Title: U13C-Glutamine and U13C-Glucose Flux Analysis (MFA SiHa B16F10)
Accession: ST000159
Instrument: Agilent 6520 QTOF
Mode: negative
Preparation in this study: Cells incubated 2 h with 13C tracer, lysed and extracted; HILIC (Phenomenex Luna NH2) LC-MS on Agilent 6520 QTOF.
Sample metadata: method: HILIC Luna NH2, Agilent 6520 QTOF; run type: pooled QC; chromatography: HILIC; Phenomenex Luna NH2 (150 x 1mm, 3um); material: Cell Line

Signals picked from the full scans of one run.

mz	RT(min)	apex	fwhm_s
356.847	19.42	1.2e3	44
473.848	19.44	1.6e3	10
128.037	19.44	1.5e3	19
284.043	19.44	1.5e3	10
424.037	19.46	3.8e3	21
172.064	19.46	2.9e3	21
368.806	19.46	2.0e3	32
416.271	19.46	1.5e3	53
368.850	19.46	1.2e3	18
419.089	19.47	2.3e3	32
172.062	19.47	2.1e3	15
305.060	19.47	1.6e3	15
330.994	19.47	1.4e3	37
275.108	19.47	1.4e3	24
350.854	19.47	1.3e3	6
323.074	19.49	3.1e3	23
308.076	19.49	2.2e3	10
146.038	19.49	1.3e3	11
502.015	19.51	1.5e3	25
190.901	19.51	1.3e3	26
309.081	19.52	1.4e3	18
348.854	19.54	2.3e3	19
328.061	19.56	1.2e3	15
194.905	19.57	4.0e3	14
176.935	19.57	2.1e3	8
380.907	19.57	2.1e3	82
271.100	19.57	2.0e3	25
248.972	19.57	1.8e3	13
257.927	19.59	3.5e3	34
150.946	19.59	1.9e3	61
285.099	19.61	1.7e3	73
308.840	19.62	3.2e3	13
379.911	19.62	1.2e3	49
390.815	19.62	1.2e3	16
376.947	19.64	1.9e3	23
265.010	19.64	1.3e3	34
382.967	19.67	3.0e3	19
212.913	19.69	4.0e3	236
338.989	19.69	3.8e3	19
312.898	19.69	2.8e3	49
254.898	19.69	2.2e3	17
368.811	19.69	1.9e3	17
366.991	19.69	1.3e3	24
208.936	19.71	2.9e3	132
249.021	19.71	2.1e3	24
433.293	19.74	1.4e3	87
413.853	19.74	1.3e3	8
196.999	19.76	1.6e3	4
275.883	19.77	1.4e3	24
193.906	19.77	1.2e3	41
286.914	19.79	4.2e3	118
272.884	19.79	3.6e3	15
348.851	19.79	2.2e3	11
368.806	19.79	2.0e3	29
449.290	19.79	1.6e3	162
252.870	19.79	1.4e3	22
358.880	19.79	1.3e3	26
432.825	19.79	1.2e3	26
259.923	19.81	2.4e3	86
260.920	19.81	2.1e3	113
236.869	19.81	1.8e3	7
514.949	19.81	1.4e3	76
261.129	19.81	1.2e3	109
307.080	19.82	4.2e3	166
193.055	19.82	1.6e3	41
276.878	19.82	1.5e3	12
332.872	19.82	1.4e3	8
190.900	19.82	1.3e3	21
177.035	19.84	1.6e3	19
432.831	19.86	1.4e3	27
475.306	19.86	1.2e3	14
236.865	19.87	1.8e3	11
192.952	19.89	2.1e3	26
332.867	19.89	1.7e3	8
479.975	19.89	1.5e3	16
308.884	19.89	1.3e3	7
364.891	19.91	1.7e3	52
175.957	19.91	1.2e3	62
156.987	19.92	2.2e3	8
176.936	19.92	2.1e3	14
408.822	19.92	1.7e3	26
314.879	19.92	1.6e3	13
275.108	19.92	1.3e3	11
447.035	19.92	1.3e3	19
193.903	19.92	1.2e3	14
271.882	19.94	2.3e3	82
312.894	19.96	3.0e3	10
272.884	19.97	3.5e3	11
198.954	19.97	1.2e3	39
249.020	19.99	1.8e3	5
233.045	19.99	1.8e3	8
408.833	20.01	1.7e3	9
517.852	20.02	1.8e3	39
372.038	20.02	1.3e3	22
254.904	20.04	2.4e3	45
350.852	20.04	1.2e3	14
390.817	20.06	1.2e3	20
371.540	20.07	4.2e3	21
285.048	20.07	2.1e3	20
275.107	20.09	1.4e3	41
